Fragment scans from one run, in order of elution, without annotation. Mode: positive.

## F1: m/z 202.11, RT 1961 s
mz  Abund
119.1584  7
120.0195  18
127.0944  7
128.1426  6
131.0349  11
135.9781  8
141.9895  19
146.1636  6
158.0550  7
159.1794  16
160.0155  14
161.0988  100
162.0856  30
173.1771  11
174.0742  43
175.1453  58
183.9382  27
187.1616  45

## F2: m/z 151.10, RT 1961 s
mz  Abund
80.9981  13
95.0002  24
107.1230  10
107.9900  6
109.9195  60
111.0172  100
121.9961  6
122.9269  44
123.9771  56
132.9734  21
134.0925  34

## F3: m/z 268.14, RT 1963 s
mz  Abund
212.0578  100
250.1074  9
252.1306  12

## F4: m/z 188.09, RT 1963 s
mz  Abund
82.9529  10
120.0378  10
128.0839  14
134.0264  9
135.1578  20
142.0358  7
146.1048  34
146.9086  100
148.0541  80
156.1690  13
159.0767  16
159.8679  63
160.9619  64
170.1051  37
171.0570  11
171.9846  13
173.1551  18

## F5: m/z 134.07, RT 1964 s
mz  Abund
87.9226  1
91.8798  3
92.9022  14
93.9088  2
105.0064  5
106.0045  5
106.9848  19
117.1180  7
118.9729  4
134.0708  100

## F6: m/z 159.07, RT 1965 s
mz  Abund
127.0906  5
128.8367  11
131.0078  100
131.9346  51
140.9983  4
142.0939  5
143.9738  4

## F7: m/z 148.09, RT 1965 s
mz  Abund
68.9056  8
80.8677  5
94.9958  9
101.9220  7
103.0419  7
105.9035  13
107.0961  74
108.0811  10
119.9384  100
120.9947  75
129.8784  23
131.0581  22
133.1232  23

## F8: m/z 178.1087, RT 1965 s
mz  Abund
92.1121  13
95.0842  10
110.0452  5
121.1559  17
121.9233  27
132.0525  11
134.0237  6
135.1103  7
136.0384  94
137.0421  100
138.1227  8
145.8918  7
148.9456  7
150.0816  69
151.0038  44
159.9130  37
160.9359  96
162.8955  31

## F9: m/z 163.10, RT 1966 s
mz  Abund
80.9542  16
94.9816  15
105.0778  17
106.9343  41
118.9670  27
120.0003  4
121.1250  67
122.0648  59
122.9348  10
127.0680  7
134.0974  5
135.0050  100
136.0040  49
144.9552  41
146.0805  23

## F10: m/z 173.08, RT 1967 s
mz  Abund
97.0605  6
104.9782  10
108.0113  5
111.0691  6
126.9680  16
130.0251  6
131.0928  32
131.9474  23
143.0276  10
144.9901  100
146.1043  56
155.1245  9
155.9202  5

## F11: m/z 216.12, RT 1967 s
mz  Abund
81.0296  9
97.0144  12
144.9660  11
156.9546  11
158.1368  27
167.9538  9
170.8912  23
172.0965  15
172.9820  15
174.1494  35
175.0121  21
176.1023  100
184.9782  10
186.1275  15
188.1537  51
188.8257  26
198.1502  51
199.2286  42

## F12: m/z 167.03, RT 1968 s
mz  Abund
84.0362  4
84.9780  10
111.0581  13
121.0603  13
123.0339  5
125.1623  12
136.9806  8
139.0325  15
149.0426  100
150.1264  16

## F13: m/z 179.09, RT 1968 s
mz  Abund
95.1055  11
106.9952  5
109.9759  5
119.1437  7
123.1412  20
124.0297  5
134.1285  6
134.9852  6
136.0016  12
137.0802  100
138.1348  25
151.0118  36
152.0961  11
161.0001  42
162.0528  19
164.1013  9

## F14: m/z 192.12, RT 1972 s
mz  Abund
107.9328  6
108.9627  6
109.9338  100
117.8373  4
119.0462  8
123.8781  7
131.9990  6
136.0608  8
147.0870  7
149.0493  15
149.9874  26
151.0486  60
152.1774  15
164.0805  28
165.1015  56
174.0538  14
175.0163  58
177.1964  6

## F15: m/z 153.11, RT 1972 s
mz  Abund
68.9537  4
72.0208  10
83.0452  6
96.9700  13
98.9539  6
106.8692  10
109.0959  14
109.9989  51
111.0513  73
111.9686  100
113.0707  4
124.0647  12
125.0742  39
126.1169  34
135.1073  97
136.0047  37
138.1817  6

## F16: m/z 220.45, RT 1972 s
mz  Abund
72.9500  33
115.0693  21
121.9776  27
123.9445  53
148.9675  28
151.0034  50
162.1312  50
163.1958  34
165.0459  23
175.1147  74
178.0290  47
179.1000  74
180.0692  39
192.2138  100
193.1688  74
202.0956  62
203.1145  85
204.0059  25

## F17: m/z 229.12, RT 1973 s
mz  Abund
103.0591  27
122.9696  24
147.1475  21
148.1263  15
154.8913  13
163.8130  10
173.1028  56
184.8140  15
186.0891  28
187.1449  59
188.0773  87
189.0570  36
199.9073  19
201.1447  56
211.2309  100
212.0896  74
213.0160  16
214.1344  17

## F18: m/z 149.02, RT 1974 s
mz  Abund
67.0252  10
80.0376  9
80.8723  5
83.0999  10
92.9951  15
95.0575  14
106.9676  52
108.0204  26
108.8501  6
120.9786  100
121.9803  94
131.0889  11
132.0343  15
133.0813  31

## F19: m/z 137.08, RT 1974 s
mz  Abund
81.0153  5
94.8868  100
95.9877  4
109.0158  18
109.9362  29
118.9965  6
119.9604  18

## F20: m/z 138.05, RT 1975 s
mz  Abund
56.0824  8
57.0428  4
82.0748  18
84.9929  5
93.0394  12
93.9668  21
94.9485  74
96.0032  100
96.9744  50
108.9599  7
110.0919  98
111.0384  43
119.9271  23
121.1297  48

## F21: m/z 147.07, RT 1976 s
mz  Abund
54.9053  5
95.0398  9
104.9608  44
105.9692  28
107.0410  7
119.0211  100
119.9875  48
128.9874  9
131.9971  19

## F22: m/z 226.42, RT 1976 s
mz  Abund
108.9844  13
110.0310  8
122.8723  10
153.0350  8
171.1433  37
181.1707  15
184.2247  44
185.1286  36
186.2021  53
190.0708  11
198.0538  100
199.1382  73
200.2050  39
208.1887  32
209.2351  48
210.0408  35
211.0407  14
212.1349  29

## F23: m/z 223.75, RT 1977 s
mz  Abund
83.0254  16
136.0556  17
150.0807  30
151.1568  37
151.9146  33
163.1029  26
164.1957  16
165.2017  18
167.0999  16
177.0484  81
179.1687  21
179.8560  24
194.9305  36
196.1550  29
205.1115  86
206.0208  100
206.8907  42
208.0007  61

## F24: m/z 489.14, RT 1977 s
mz  Abund
185.0990  35
194.0431  18
243.1180  100
247.2051  20
268.2053  20
271.9406  14
343.2859  9
355.0437  16
367.0182  57
415.9159  46
443.8790  18
449.1667  9
455.2850  15
464.6667  6
471.0270  13

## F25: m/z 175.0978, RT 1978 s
mz  Abund
83.0754  7
104.9214  8
107.0737  13
119.1350  15
120.0455  7
121.1412  5
133.0950  39
133.9615  91
134.9640  27
147.0687  100
148.0761  21
157.1584  21
158.1299  9
160.1410  28

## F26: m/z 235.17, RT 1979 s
mz  Abund
151.1484  5
172.9353  5
175.1299  6
179.0322  100
189.2131  7
191.1135  5
193.1236  4
208.1886  8
217.1144  22

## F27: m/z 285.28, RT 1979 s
mz  Abund
102.9944  14
159.1548  20
175.1818  22
198.0354  15
213.2052  20
215.0486  25
225.2735  13
225.9837  29
227.1037  29
239.1920  44
241.0717  20
242.1868  15
243.1525  56
257.2008  47
267.1706  100
268.2118  34
269.1299  15
269.9501  19

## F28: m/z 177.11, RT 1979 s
mz  Abund
67.0002  5
105.0494  6
106.9321  17
110.1198  5
121.0196  38
130.9982  14
133.0761  9
133.9872  6
134.9438  42
136.1351  52
148.1005  7
149.0592  100
150.1447  27
159.1141  50
159.9140  19

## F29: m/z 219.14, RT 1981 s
mz  Abund
84.9752  10
135.0053  16
146.9931  9
159.1916  17
160.9940  26
172.9882  9
175.1745  28
176.1141  9
177.0972  62
178.0202  48
179.0260  15
191.0745  36
192.1507  19
201.1003  68
202.1707  58
202.9161  19
204.1987  14
219.1395  100

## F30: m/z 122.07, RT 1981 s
mz  Abund
67.9807  12
69.9521  5
80.9928  91
93.9594  98
94.9621  100
104.0463  9
104.9762  40
107.0524  9

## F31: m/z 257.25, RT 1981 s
mz  Abund
96.9985  17
122.9988  19
175.1726  30
187.0519  26
197.0515  14
198.9324  32
201.1763  16
210.9722  27
212.1460  27
213.2335  14
213.9799  29
215.0798  38
216.0706  40
229.2295  71
230.0572  37
239.0501  100
240.1674  47
242.1612  21

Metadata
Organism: Ircinia campana
Instrument: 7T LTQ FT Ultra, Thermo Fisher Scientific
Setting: near-shore hard bottom reef
Treatment: exhalent seawater
Material: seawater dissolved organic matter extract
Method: reverse phase LC, positive ESI, FT-ICR
Data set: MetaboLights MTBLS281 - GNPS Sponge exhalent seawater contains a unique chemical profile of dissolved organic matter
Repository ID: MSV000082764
